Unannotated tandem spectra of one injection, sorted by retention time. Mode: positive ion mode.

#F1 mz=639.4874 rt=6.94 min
59.0496 7
131.0707 5
321.2104 44
339.2213 100
340.2267 8
357.2319 72
375.2462 9
380.2482 6
639.4890 8

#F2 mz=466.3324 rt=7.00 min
57.0342 3
57.0703 4
81.0702 3
83.0857 3
84.0811 12
95.0859 3
97.1013 3
98.9842 3
113.0003 4
155.0104 17
294.3158 100
295.3194 10
312.3261 52
313.2733 22
317.2455 35
334.2705 3
392.2889 3
448.3187 21

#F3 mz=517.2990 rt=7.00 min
56.9653 9
77.8759 4
100.9913 6
131.0018 27
149.0124 100
155.0108 7
167.0229 25
176.9933 63
177.0070 10
195.0032 22
220.7557 5
251.0292 45
323.2263 58
379.2526 89
397.2648 23
425.2433 7
471.2979 43

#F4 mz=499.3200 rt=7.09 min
69.0703 2
98.9843 14
149.1535 3
155.0102 4
157.0158 3
196.0588 2
424.4914 3
488.5187 3
499.3240 100

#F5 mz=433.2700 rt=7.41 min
50.9616 2
83.0857 3
95.0856 3
106.0659 3
113.0000 45
130.9743 3
155.1936 3
169.0263 100
169.2104 3
195.0319 3
203.2087 3
319.2683 3
329.8171 3
386.0880 3

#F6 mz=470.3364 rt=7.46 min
57.0340 2
69.0703 3
71.0860 2
71.9900 1
75.0754 1
83.0856 2
97.1012 3
98.9844 36
155.0107 58
173.0210 7
213.0887 2
229.0473 3
321.2767 54
322.2800 3
343.8213 2
424.6567 2
470.3376 100

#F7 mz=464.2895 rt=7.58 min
96.0074 4
126.0221 14
208.0643 4
265.9420 5
315.2309 47
464.2907 100

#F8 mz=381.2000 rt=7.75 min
116.9723 40
116.9846 16
131.0005 17
145.0161 19
158.9957 22
173.0112 32
174.9903 53
177.0053 33
185.0113 21
187.0269 15
189.0059 71
195.0685 13
199.0282 23
203.0217 19
299.1523 19
317.1624 100
335.1729 59
353.1850 8

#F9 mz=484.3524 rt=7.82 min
321.2768 53
322.2794 3
484.3529 100

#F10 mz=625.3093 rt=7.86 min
124.9379 7
269.0164 100
331.1735 3
347.1690 3
379.1578 3
463.2206 50
464.2251 4
625.3105 15

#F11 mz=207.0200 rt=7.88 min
115.9643 100
116.9725 6
133.9749 37
156.9910 6
165.9912 6
184.0019 11

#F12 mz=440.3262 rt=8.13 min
57.8998 1
95.0856 1
112.9996 1
158.0340 18
160.0494 1
165.0904 1
167.9975 1
199.0728 1
243.1435 1
258.1628 1
270.1118 1
284.6933 1
305.2807 7
440.3268 100

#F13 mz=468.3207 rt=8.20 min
86.0964 2
172.0497 9
173.0571 2
184.0734 19
185.0779 1
187.0357 1
188.0706 1
213.0884 3
214.0964 1
318.2510 1
319.2607 19
320.2636 2
468.3213 100

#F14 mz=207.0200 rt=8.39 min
115.9642 100
116.9723 6
133.9748 40
156.9909 6
165.9911 7
184.0018 11

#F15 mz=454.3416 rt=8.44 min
172.0496 15
173.0205 1
213.0891 2
305.2816 11
306.2845 1
454.3421 100

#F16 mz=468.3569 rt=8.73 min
86.0964 1
184.0729 7
186.0650 11
187.0373 1
204.0772 1
305.2814 9
468.3578 100

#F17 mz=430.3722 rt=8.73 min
57.0703 4
69.0702 4
81.0701 3
83.0857 3
86.0967 3
95.0857 3
109.1013 2
136.0878 3
164.0834 22
165.0912 100
166.0945 45
167.0958 4
205.1230 19
206.1263 4
367.3444 2
430.3734 10

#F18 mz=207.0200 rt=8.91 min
115.9642 100
116.9722 6
133.9748 38
156.9909 6
165.9912 6
184.0017 11

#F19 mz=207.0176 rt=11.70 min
115.9642 100
116.9725 6
124.0871 2
133.9748 34
138.9801 2
156.9909 5
165.1140 4
165.9910 6
166.0978 2
184.0017 10

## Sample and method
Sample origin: Mus musculus
Acquired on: Q Exactive
Extract: methanol-water (1:1)
Method: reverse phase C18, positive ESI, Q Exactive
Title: ABX 3D Mouse Plates 1-16
Tags: 3DMouse
